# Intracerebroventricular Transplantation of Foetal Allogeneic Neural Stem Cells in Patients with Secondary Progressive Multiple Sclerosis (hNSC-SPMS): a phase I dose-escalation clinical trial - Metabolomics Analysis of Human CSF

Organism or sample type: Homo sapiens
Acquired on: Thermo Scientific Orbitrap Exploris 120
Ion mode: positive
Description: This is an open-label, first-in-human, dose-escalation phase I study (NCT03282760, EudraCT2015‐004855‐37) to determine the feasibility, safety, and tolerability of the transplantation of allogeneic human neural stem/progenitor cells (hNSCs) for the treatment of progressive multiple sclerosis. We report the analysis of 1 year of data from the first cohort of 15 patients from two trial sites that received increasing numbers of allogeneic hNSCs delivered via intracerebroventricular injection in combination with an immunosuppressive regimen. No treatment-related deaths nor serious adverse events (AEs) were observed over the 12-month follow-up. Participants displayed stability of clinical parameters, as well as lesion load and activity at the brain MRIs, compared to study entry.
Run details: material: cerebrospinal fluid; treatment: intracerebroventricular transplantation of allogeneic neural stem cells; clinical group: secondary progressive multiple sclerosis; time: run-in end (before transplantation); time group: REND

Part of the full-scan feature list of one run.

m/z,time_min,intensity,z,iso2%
211.1693,2.11,5.8e5,-,-
193.1587,2.11,5.4e5,1,-
175.1481,2.11,3.7e5,-,-
85.0761,2.11,3.1e5,-,-
124.0871,2.11,2.1e5,-,-
229.1798,2.11,1.2e5,-,-
110.0715,2.11,9.6e4,-,-
87.0918,2.11,7.2e4,-,-
155.1430,2.11,6.0e4,-,-
279.1930,2.11,4.1e4,-,-
126.0551,2.11,4.0e4,-,-
391.2844,2.11,4.8e5,1,-
191.1642,2.11,3.3e5,-,-
257.1721,2.11,1.3e5,-,-
140.0819,2.11,1.3e5,-,-
157.1223,2.11,1.2e5,-,-
167.1067,2.11,1.1e5,-,-
433.2977,2.11,7.0e4,-,-
312.2533,2.11,6.7e4,-,-
109.1014,2.11,5.1e4,-,-
309.2254,2.11,4.7e4,-,-
153.1274,2.11,4.6e4,-,-
91.5047,2.11,4.4e4,-,-
285.1672,2.12,8.2e5,-,-
241.1410,2.12,7.0e5,-,-
270.9777,2.12,5.7e5,-,-
463.1308,2.12,5.1e5,1,26
113.0711,2.12,4.3e5,-,-
218.9198,2.12,3.7e5,-,-
811.6694,2.12,3.7e5,-,-
440.8693,2.12,2.9e5,-,-
810.5992,2.12,2.2e5,1,-
297.0825,2.12,2.1e5,-,-
249.1461,2.12,2.1e5,-,-
249.0585,2.12,2.0e5,-,-
835.6669,2.12,1.5e5,1,-
181.9883,2.12,1.4e5,-,-
488.8726,2.12,1.3e5,-,-
284.9102,2.12,1.3e5,-,-
807.6355,2.12,1.2e5,-,-
377.0233,2.12,1.2e5,-,-
139.1118,2.12,1.2e5,-,-
354.8947,2.12,1.2e5,-,-
634.8766,2.12,1.2e5,-,-
702.8640,2.12,1.1e5,-,-
786.6569,2.12,1.1e5,-,-
183.9861,2.12,1.1e5,-,-
406.9527,2.12,1.0e5,-,-
803.1705,2.12,9.5e4,-,-
746.6064,2.12,8.6e4,1,-
422.8821,2.12,8.5e4,-,-
556.8601,2.12,8.5e4,-,-
411.2720,2.12,7.9e4,-,-
804.1706,2.12,7.8e4,-,-
482.8577,2.12,7.7e4,-,-
624.8476,2.12,5.2e4,-,-
644.8336,2.12,4.7e4,-,-
576.8446,2.12,4.5e4,-,-
207.0320,2.12,7.5e5,-,-
263.0561,2.12,6.3e5,-,-
304.8943,2.12,6.0e5,-,-
80.9479,2.12,5.2e5,-,-
225.0429,2.12,5.1e5,-,-
498.9014,2.12,4.9e5,-,-
140.0683,2.12,4.1e5,-,-
788.6171,2.12,3.7e5,1,13
813.6855,2.12,3.1e5,-,-
352.8976,2.12,3.0e5,-,-
372.8818,2.12,2.8e5,-,-
264.1934,2.12,2.8e5,-,-
566.8890,2.12,2.7e5,-,-
180.9898,2.12,2.7e5,-,-
420.8851,2.12,2.7e5,-,-
760.5857,2.12,2.2e5,1,-
833.6510,2.12,2.1e5,1,-
782.5682,2.12,1.9e5,1,-
82.9450,2.12,1.7e5,-,-
265.0897,2.12,1.6e5,-,-
186.9810,2.12,1.5e5,-,-
540.8897,2.12,1.3e5,-,-
138.9954,2.12,1.3e5,-,-
472.9021,2.12,1.2e5,-,-
281.1056,2.12,1.1e5,-,-
474.9402,2.12,1.0e5,-,-
508.8567,2.12,1.0e5,-,-
208.0319,2.12,1.0e5,-,-
325.1985,2.12,1.0e5,-,-
209.9462,2.12,9.3e4,-,-
242.9254,2.12,8.6e4,-,-
265.0530,2.12,7.1e4,-,-
768.5887,2.12,6.9e4,-,-
786.6018,2.12,6.5e4,-,-
306.8946,2.12,6.4e4,-,-
429.0886,2.12,5.9e4,-,-
772.6221,2.12,5.3e4,-,-
800.6728,2.12,4.7e4,-,-
815.6921,2.12,4.7e4,-,-
298.1108,2.13,2.3e5,-,-
151.1230,2.13,1.3e5,-,-
336.2510,2.13,9.9e4,-,-
